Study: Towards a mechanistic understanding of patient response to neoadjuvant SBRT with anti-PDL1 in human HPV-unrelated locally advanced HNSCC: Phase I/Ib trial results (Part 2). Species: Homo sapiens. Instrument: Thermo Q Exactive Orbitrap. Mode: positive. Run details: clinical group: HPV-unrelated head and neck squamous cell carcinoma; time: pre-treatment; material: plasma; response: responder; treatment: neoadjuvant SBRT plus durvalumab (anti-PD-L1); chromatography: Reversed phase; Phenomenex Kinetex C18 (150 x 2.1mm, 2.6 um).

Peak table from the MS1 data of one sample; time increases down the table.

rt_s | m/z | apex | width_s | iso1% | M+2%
100 | 250.038 | 3.1e4 | 21 | - | -
100 | 157.086 | 2.9e4 | 4 | - | -
100 | 139.050 | 2.6e4 | 4 | - | -
100 | 235.092 | 2.3e4 | 6 | - | -
100 | 142.967 | 2.1e4 | 3 | - | -
101 | 294.101 | 3.5e4 | 15 | - | -
101 | 132.065 | 2.5e4 | 7 | - | -
101 | 181.122 | 2.5e4 | 6 | - | -
101 | 127.087 | 2.3e4 | 5 | - | -
101 | 115.954 | 2.2e4 | 3 | - | -
101 | 142.985 | 2.2e4 | 6 | - | -
101 | 186.956 | 2.0e5 | 34 | - | -
101 | 142.086 | 3.7e4 | 47 | - | -
101 | 99.013 | 3.7e4 | 3 | - | -
101 | 118.122 | 3.6e4 | 2 | - | -
101 | 169.997 | 3.1e4 | 11 | - | -
101 | 191.956 | 2.8e4 | 4 | - | -
101 | 157.122 | 2.4e4 | 7 | - | -
102 | 227.982 | 9.3e4 | 8 | - | -
102 | 125.071 | 7.7e4 | 6 | - | -
102 | 196.091 | 3.7e4 | 56 | - | -
102 | 240.987 | 2.9e4 | 10 | - | -
102 | 315.079 | 2.8e4 | 7 | - | -
102 | 122.096 | 3.3e5 | 2 | - | -
102 | 187.096 | 1.5e5 | 17 | - | -
102 | 129.102 | 8.3e4 | 2 | - | -
102 | 208.133 | 6.8e4 | 2 | - | -
102 | 371.019 | 2.6e4 | 7 | - | -
103 | 151.096 | 1.3e5 | 6 | - | -
103 | 166.097 | 4.4e4 | 1 | - | -
103 | 127.967 | 4.3e4 | 5 | - | -
103 | 333.155 | 3.6e5 | 1 | - | -
103 | 524.778 | 3.6e5 | 1 | - | -
103 | 195.123 | 3.5e5 | 2 | - | -
103 | 699.369 | 2.5e5 | 1 | - | -
103 | 525.029 | 2.3e5 | 1 | - | -
103 | 165.112 | 1.8e5 | 2 | - | -
103 | 192.138 | 1.4e5 | 1 | - | -
103 | 117.959 | 1.4e5 | 51 | - | -
103 | 182.081 | 1.2e5 | 2 | - | -
103 | 69.045 | 1.0e5 | 7 | - | -
103 | 120.081 | 8.2e4 | 2 | - | -
103 | 220.118 | 7.8e4 | 2 | - | -
103 | 240.180 | 5.5e4 | 1 | - | -
103 | 354.284 | 4.6e4 | 13 | - | -
103 | 111.968 | 4.0e4 | 49 | - | -
103 | 158.081 | 3.1e4 | 47 | - | -
103 | 115.964 | 3.6e5 | 51 | - | -
103 | 520.529 | 2.7e5 | 1 | - | -
103 | 520.780 | 2.7e5 | 1 | - | -
103 | 243.099 | 2.2e5 | 2 | - | -
103 | 524.528 | 2.1e5 | 1 | - | -
103 | 378.709 | 1.7e5 | 1 | - | -
103 | 694.037 | 1.6e5 | 1 | - | -
103 | 111.984 | 1.5e5 | 11 | - | -
103 | 201.073 | 1.0e5 | 1 | - | -
103 | 249.053 | 8.0e4 | 1 | - | -
103 | 165.031 | 7.9e4 | 64 | - | -
103 | 112.967 | 5.9e4 | 5 | - | -
103 | 349.007 | 5.3e4 | 7 | - | -
104 | 145.979 | 3.9e5 | 2 | - | -
104 | 186.981 | 3.8e5 | 49 | - | -
104 | 128.951 | 3.6e5 | 49 | - | -
104 | 180.159 | 3.5e5 | 2 | - | -
104 | 195.993 | 3.5e5 | 13 | - | -
104 | 174.957 | 3.4e5 | 8 | - | -
104 | 189.980 | 3.4e5 | 2 | - | -
104 | 150.128 | 3.3e5 | 2 | - | -
104 | 137.987 | 3.1e5 | 7 | - | -
104 | 141.994 | 2.2e5 | 50 | - | -
104 | 215.983 | 2.2e5 | 7 | - | -
104 | 94.045 | 2.1e5 | 6 | - | -
104 | 169.977 | 2.0e5 | 43 | - | -
104 | 651.004 | 1.9e5 | 1 | 95 | -
104 | 667.638 | 1.8e5 | 1 | - | -
104 | 147.977 | 1.7e5 | 2 | - | -
104 | 324.216 | 1.7e5 | 6 | - | -
104 | 191.978 | 1.5e5 | 2 | - | -
104 | 176.953 | 1.5e5 | 7 | - | -
104 | 148.953 | 1.2e5 | 1 | - | -
104 | 150.996 | 1.2e5 | 4 | - | -
104 | 213.983 | 1.1e5 | 7 | - | -
104 | 136.112 | 9.3e4 | 3 | - | -
104 | 143.118 | 9.3e4 | 1 | - | -
104 | 165.983 | 7.7e4 | 6 | - | -
104 | 178.949 | 7.0e4 | 5 | - | -
104 | 98.961 | 6.6e4 | 51 | - | -
104 | 155.070 | 6.4e4 | 4 | - | -
104 | 149.988 | 5.6e4 | 2 | - | -
104 | 219.976 | 5.5e4 | 3 | - | -
104 | 183.989 | 5.5e4 | 7 | - | -
104 | 151.112 | 5.4e4 | 7 | - | -
104 | 224.988 | 4.6e4 | 4 | - | -
104 | 199.180 | 4.4e4 | 8 | - | -
104 | 128.070 | 4.3e4 | 14 | - | -
104 | 182.022 | 3.4e4 | 6 | - | -
104 | 171.149 | 3.8e5 | 71 | - | -
104 | 170.060 | 3.7e5 | 1 | - | -
104 | 281.113 | 3.3e5 | 1 | - | -
104 | 201.008 | 3.0e5 | 7 | - | -
